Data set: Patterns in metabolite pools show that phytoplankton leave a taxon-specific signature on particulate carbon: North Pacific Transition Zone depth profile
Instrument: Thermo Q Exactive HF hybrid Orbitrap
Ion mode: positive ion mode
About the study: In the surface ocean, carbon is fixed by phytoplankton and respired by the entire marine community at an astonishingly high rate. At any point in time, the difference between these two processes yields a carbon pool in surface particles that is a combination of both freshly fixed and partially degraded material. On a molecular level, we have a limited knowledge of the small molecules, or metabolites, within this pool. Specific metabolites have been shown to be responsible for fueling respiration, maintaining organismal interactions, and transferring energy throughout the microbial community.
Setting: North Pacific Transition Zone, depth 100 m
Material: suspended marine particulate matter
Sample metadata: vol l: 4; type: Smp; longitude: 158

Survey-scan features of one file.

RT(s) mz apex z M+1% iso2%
700 89.042 1.1e5 - - -
700 731.302 1.0e5 - - -
700 139.087 7.4e4 - - -
700 400.222 6.6e4 - - -
700 169.058 5.7e4 - - -
700 355.164 5.6e4 - - -
700 246.134 4.1e4 - - -
700 172.181 3.8e4 - - -
700 222.149 3.3e4 - - -
700 191.093 3.3e4 - - -
700 730.298 3.1e4 - - -
700 726.347 2.7e4 - - -
700 370.184 2.7e4 - - -
700 495.060 2.6e4 - - -
700 135.048 2.6e4 - - -
700 89.080 2.3e4 - - -
701 365.106 1.3e5 - - -
701 337.153 1.2e5 - - -
701 102.046 1.2e5 - - -
701 151.070 8.7e4 - - -
701 186.107 4.0e4 - - -
701 566.251 3.3e4 - - -
701 196.144 3.0e4 - - -
701 199.169 2.7e4 - - -
701 227.529 2.6e4 - - -
701 183.102 2.5e4 - - -
702 393.120 1.6e5 - - -
702 168.069 1.5e5 - - -
702 646.192 1.0e5 - - -
702 202.108 8.9e4 - - -
702 360.150 8.0e4 - - -
702 315.301 4.7e4 - - -
702 189.113 4.3e4 - - -
702 301.132 3.9e4 - - -
702 590.233 3.6e4 - - -
702 375.139 3.5e4 - - -
702 156.102 3.1e4 - - -
702 195.113 2.9e4 - - -
702 218.139 2.6e4 - - -
702 484.088 2.5e4 - - -
702 139.098 2.5e4 - - -
703 181.170 9.9e4 - - -
703 487.046 7.1e4 - - -
703 282.118 6.5e4 - - -
703 165.102 4.7e4 - - -
703 429.088 4.4e4 - - -
703 640.175 3.9e4 - - -
703 270.279 3.6e4 - - -
703 106.065 3.2e4 - - -
703 399.127 2.8e4 - - -
703 482.091 2.7e4 - - -
703 269.125 2.6e4 - - -
703 182.129 2.5e4 - - -
704 204.123 1.1e5 - - -
704 247.167 5.9e4 - - -
704 85.051 5.2e4 - - -
704 150.103 4.9e4 - - -
704 493.063 4.4e4 - - -
704 91.095 3.4e4 - - -
704 134.081 2.9e4 - - -
704 158.096 2.6e4 - - -
704 182.118 2.5e4 - - -
705 336.181 3.7e4 - - -
706 154.098 4.8e4 - - -
706 145.097 2.9e4 - - -
706 191.128 2.7e4 - - -
707 126.078 5.3e4 - - -
707 242.223 3.0e4 - - -
707 172.097 2.5e4 - - -
707 234.969 2.4e4 - - -
708 133.061 1.4e5 - - -
708 155.043 4.4e4 - - -
708 259.031 5.3e4 - - -
709 177.025 3.9e4 - - -
709 179.074 3.3e4 - - -
710 216.123 1.0e5 - - -
710 146.118 2.4e4 - - -
711 505.120 3.2e4 - - -
711 401.936 3.0e4 - - -
711 107.050 2.8e4 - - -
711 103.051 2.8e4 - - -
712 308.001 6.8e4 - - -
712 121.975 5.2e4 - - -
712 343.978 4.6e4 - - -
712 244.118 3.8e4 - - -
712 407.953 3.3e4 - - -
712 290.035 3.1e4 - - -
712 368.600 2.5e4 - - -
712 198.862 2.4e4 - - -
713 351.991 7.7e4 - - -
713 87.045 6.2e4 - - -
713 309.997 2.9e4 - - -
713 354.051 2.8e4 - - -
713 291.830 2.6e4 - - -
713 161.009 2.6e4 - - -
713 227.139 2.5e4 - - -
713 196.865 2.4e4 - - -
713 220.888 2.4e4 - - -
714 231.875 5.8e4 - - -
714 140.959 3.3e4 - - -
714 140.904 3.0e4 - - -
715 86.061 1.3e5 - - -
715 349.994 1.1e5 - - -
715 337.983 3.1e4 - - -
715 192.138 2.5e4 - - -
715 124.112 2.4e4 - - -
715 169.122 2.4e4 - - -
715 461.892 2.3e4 - - -
716 142.948 3.9e4 - - -
716 132.066 2.7e4 - - -
718 356.006 2.9e4 - - -
718 130.061 2.4e4 - - -
719 214.943 8.3e4 - - -
719 118.062 8.2e4 - - -
719 339.621 5.5e4 - - -
719 138.907 4.4e4 - - -
719 561.082 3.0e4 - - -
719 403.933 2.7e4 - - -
720 130.123 5.0e4 - - -
720 196.081 2.4e4 - - -
721 126.895 4.4e4 - - -
721 256.059 2.5e4 - - -
722 145.061 6.8e4 - - -
722 212.033 4.2e4 - - -
722 409.950 3.7e4 - - -
722 158.981 3.6e4 - - -
722 345.974 3.2e4 - - -
722 164.930 2.9e4 - - -
722 664.116 2.8e4 - - -
722 211.985 2.7e4 - - -
722 173.916 2.5e4 - - -
722 144.928 2.4e4 - - -
723 150.014 9.3e4 - - -
723 211.300 2.7e4 - - -
723 166.063 1.1e5 - - -
724 214.006 5.2e4 - - -
724 155.118 2.6e4 - - -
724 306.975 2.5e4 - - -
725 192.024 1.5e5 - - -
725 403.112 7.7e4 - - -
725 227.034 4.6e4 - - -
725 249.983 4.6e4 - - -
725 243.207 3.1e4 - - -
725 144.077 2.4e4 - - -
725 150.091 2.3e4 - - -
726 125.107 1.3e5 - - -
726 359.148 9.0e4 - - -
726 87.056 7.2e4 - - -
726 137.071 5.1e4 - - -
726 266.223 4.2e4 - - -
726 181.108 4.2e4 - - -
726 398.041 4.1e4 - - -
726 240.143 3.9e4 - - -
726 134.118 3.7e4 - - -
726 256.264 3.4e4 - - -
726 268.061 3.3e4 - - -
726 170.042 3.3e4 - - -
726 133.105 3.2e4 - - -
726 170.092 3.1e4 - - -
726 108.056 2.8e4 - - -
726 133.076 2.4e4 - - -
726 183.161 2.4e4 - - -
727 96.064 1.4e5 - - -
727 117.066 1.0e5 - - -
727 196.039 3.5e4 - - -
727 271.965 3.2e4 - - -
727 96.922 3.2e4 - - -
727 137.082 3.0e4 - - -
727 89.108 2.9e4 - - -
727 176.082 2.8e4 - - -
727 175.087 2.7e4 - - -
727 269.125 2.7e4 - - -
727 182.118 2.5e4 - - -
727 196.145 2.4e4 - - -
728 138.103 4.4e4 - - -
728 326.020 3.2e4 - - -
728 152.071 3.1e4 - - -
728 274.274 2.8e4 - - -
728 171.102 2.7e4 - - -
728 182.024 2.7e4 - - -
728 98.097 2.6e4 - - -
728 107.050 2.5e4 - - -
728 123.116 2.4e4 - - -
729 157.170 6.2e4 - - -
729 162.076 3.9e4 - - -
729 182.093 2.7e4 - - -
729 192.113 2.7e4 - - -
730 405.200 8.6e4 - - -
730 284.295 4.0e4 - - -
730 431.956 3.4e4 - - -
730 205.109 3.3e4 - - -
730 332.186 2.5e4 - - -
731 454.978 6.8e4 - - -
731 642.121 6.4e4 - - -
731 130.134 6.4e4 - - -
731 370.234 3.3e4 - - -
731 241.004 3.1e4 - - -
731 148.039 3.1e4 - - -
731 315.158 2.6e4 - - -
732 220.868 5.5e4 - - -
732 305.171 3.3e4 - - -
732 374.040 2.9e4 - - -
732 93.045 2.4e4 - - -
732 229.118 2.4e4 - - -
733 586.126 1.5e5 1 18 -
733 348.070 1.5e5 - - -
733 352.059 1.4e5 - - -
733 431.033 1.3e5 - - -
733 432.029 1.1e5 - - -
733 608.108 7.3e4 - - -
733 160.097 6.8e4 - - -
733 149.082 6.2e4 - - -
733 705.104 6.1e4 - - -
733 430.995 4.5e4 - - -
733 602.091 4.1e4 - - -
733 135.067 4.0e4 - - -
733 563.147 3.7e4 - - -
733 261.895 3.2e4 - - -
733 391.012 2.9e4 - - -
733 146.081 2.8e4 - - -
733 195.113 2.5e4 - - -
734 257.152 1.1e5 - - -
734 88.051 4.9e4 - - -
734 190.050 4.4e4 - - -
734 727.086 3.6e4 - - -
734 86.097 3.3e4 - - -
734 474.997 3.3e4 - - -
734 144.113 3.3e4 - - -
734 559.158 3.2e4 - - -
734 648.094 2.7e4 - - -
734 149.071 2.5e4 - - -
734 161.092 2.3e4 - - -
735 227.528 2.5e4 - - -
735 473.056 2.4e4 - - -
736 419.001 3.4e4 - - -
737 105.066 6.4e4 - - -
737 140.118 5.3e4 - - -
737 453.015 4.1e4 - - -
737 448.961 3.7e4 - - -
737 115.087 2.7e4 - - -
737 210.076 2.5e4 - - -
737 236.916 2.4e4 - - -
737 313.176 7.5e4 - - -
737 153.077 6.1e4 - - -
737 198.085 5.8e4 - - -
737 207.124 5.7e4 - - -
737 401.248 5.4e4 - - -
737 168.077 5.3e4 - - -
737 353.207 4.5e4 - - -
737 128.071 3.9e4 - - -
737 114.055 3.1e4 - - -
737 335.978 3.0e4 - - -
737 285.145 2.7e4 - - -
737 140.904 2.5e4 - - -
738 272.970 1.4e5 - - -
738 155.950 3.8e4 - - -
738 161.096 3.6e4 - - -
738 101.108 2.9e4 - - -
738 164.118 2.6e4 - - -
738 194.129 2.5e4 - - -
738 107.050 2.5e4 - - -
739 162.929 3.5e4 - - -
740 96.922 3.5e4 - - -
740 409.950 3.3e4 - - -
740 407.953 3.1e4 - - -
740 256.166 2.7e4 - - -
741 216.940 6.1e4 - - -
741 233.872 5.4e4 - - -
741 196.977 4.6e4 - - -
741 198.862 2.4e4 - - -
742 313.996 8.2e4 - - -
742 217.107 5.0e4 - - -
742 170.118 3.8e4 - - -
742 266.106 3.1e4 - - -
742 164.930 3.0e4 - - -
742 173.916 2.8e4 - - -
742 401.936 2.6e4 - - -
742 140.959 2.4e4 - - -
742 212.986 2.4e4 - - -
742 175.087 2.3e4 - - -
743 211.984 2.9e4 - - -
743 172.153 2.9e4 - - -
743 220.888 2.4e4 - - -
743 174.113 2.4e4 - - -
745 236.113 4.7e4 - - -
745 113.060 2.5e4 - - -
746 308.116 9.4e4 - - -
746 365.207 7.2e4 - - -
746 166.086 4.0e4 - - -
747 166.050 3.9e4 - - -
747 399.145 3.8e4 - - -
747 243.149 3.0e4 - - -
747 141.001 2.5e4 - - -
747 199.169 2.4e4 - - -
748 277.199 4.1e4 - - -
748 271.965 3.2e4 - - -
748 495.060 3.1e4 - - -
748 141.102 3.0e4 - - -
748 111.081 2.6e4 - - -
748 144.077 2.4e4 - - -
749 127.070 4.5e4 - - -
749 169.097 3.9e4 - - -
749 179.093 3.4e4 - - -
749 100.051 3.4e4 - - -
749 188.128 3.1e4 - - -
749 192.087 2.5e4 - - -
749 128.082 1.3e5 - - -
749 89.071 1.2e5 - - -
749 230.140 6.1e4 - - -
749 127.050 5.6e4 - - -
749 284.993 4.6e4 - - -
749 355.042 3.9e4 - - -
749 178.098 3.4e4 - - -
749 132.066 3.4e4 - - -
749 190.098 3.1e4 - - -
749 506.705 3.0e4 - - -
749 231.124 3.0e4 - - -
749 155.118 2.7e4 - - -
749 315.158 2.6e4 - - -
749 137.107 2.5e4 - - -
749 566.252 2.4e4 - - -
749 640.175 2.3e4 - - -
750 371.187 1.5e5 - - -
750 257.153 1.5e5 - - -
750 502.217 1.4e5 - - -
750 731.303 1.4e5 - - -
750 546.181 1.2e5 - - -
750 214.006 9.8e4 - - -
750 227.034 9.3e4 - - -
750 393.120 9.3e4 - - -
750 359.148 9.3e4 1 34 -
750 403.112 9.0e4 - - -
750 92.071 8.7e4 - - -
750 540.164 8.2e4 - - -
750 280.264 7.9e4 - - -
750 587.227 7.4e4 - - -
750 428.276 7.2e4 - - -
750 789.262 6.8e4 - - -
750 398.041 6.8e4 - - -
750 193.134 6.7e4 - - -
750 379.150 6.3e4 - - -
750 249.016 5.9e4 - - -
750 562.146 5.6e4 - - -
750 129.077 4.8e4 - - -
750 151.050 4.8e4 - - -
750 726.347 4.4e4 - - -
750 114.067 4.4e4 - - -
750 365.105 4.3e4 - - -
750 72.045 4.1e4 - - -
750 568.162 4.1e4 - - -
750 361.059 3.8e4 - - -
750 489.044 3.6e4 - - -
750 730.299 3.3e4 - - -
750 212.895 3.3e4 - - -
750 211.300 3.2e4 - - -
750 470.114 3.2e4 - - -
750 336.326 3.2e4 - - -
750 261.121 3.2e4 - - -
750 122.097 3.1e4 - - -
750 88.087 3.0e4 - - -
750 306.974 2.9e4 - - -
750 182.093 2.8e4 - - -
750 200.103 2.7e4 - - -
750 481.052 2.7e4 - - -
750 193.095 2.6e4 - - -
750 171.102 2.5e4 - - -
750 172.097 2.4e4 - - -
750 139.075 2.4e4 - - -
750 791.259 2.4e4 - - -
751 268.060 6.4e4 - - -
751 283.282 6.2e4 - - -
751 124.076 4.0e4 - - -
751 82.066 3.1e4 - - -
751 479.054 3.0e4 - - -
751 194.129 2.7e4 - - -
751 158.077 2.5e4 - - -
752 313.143 4.6e4 - - -
752 182.129 3.0e4 - - -
752 164.118 2.5e4 - - -
752 227.526 2.4e4 - - -
753 437.101 1.0e5 - - -
753 434.137 7.3e4 - - -
753 646.192 6.2e4 - - -
753 493.063 5.0e4 - - -
753 384.221 4.9e4 - - -
753 434.101 4.5e4 - - -
753 482.091 3.7e4 - - -
753 399.128 3.2e4 - - -
753 142.123 3.1e4 - - -
753 216.124 2.5e4 - - -
754 74.072 5.4e4 - - -
754 487.046 5.1e4 - - -
754 278.211 4.3e4 - - -
754 461.128 3.3e4 - - -
754 279.019 2.8e4 - - -
754 196.144 2.6e4 - - -
754 210.076 2.4e4 - - -
754 214.119 2.3e4 - - -
755 148.106 5.9e4 - - -
755 115.051 3.2e4 - - -
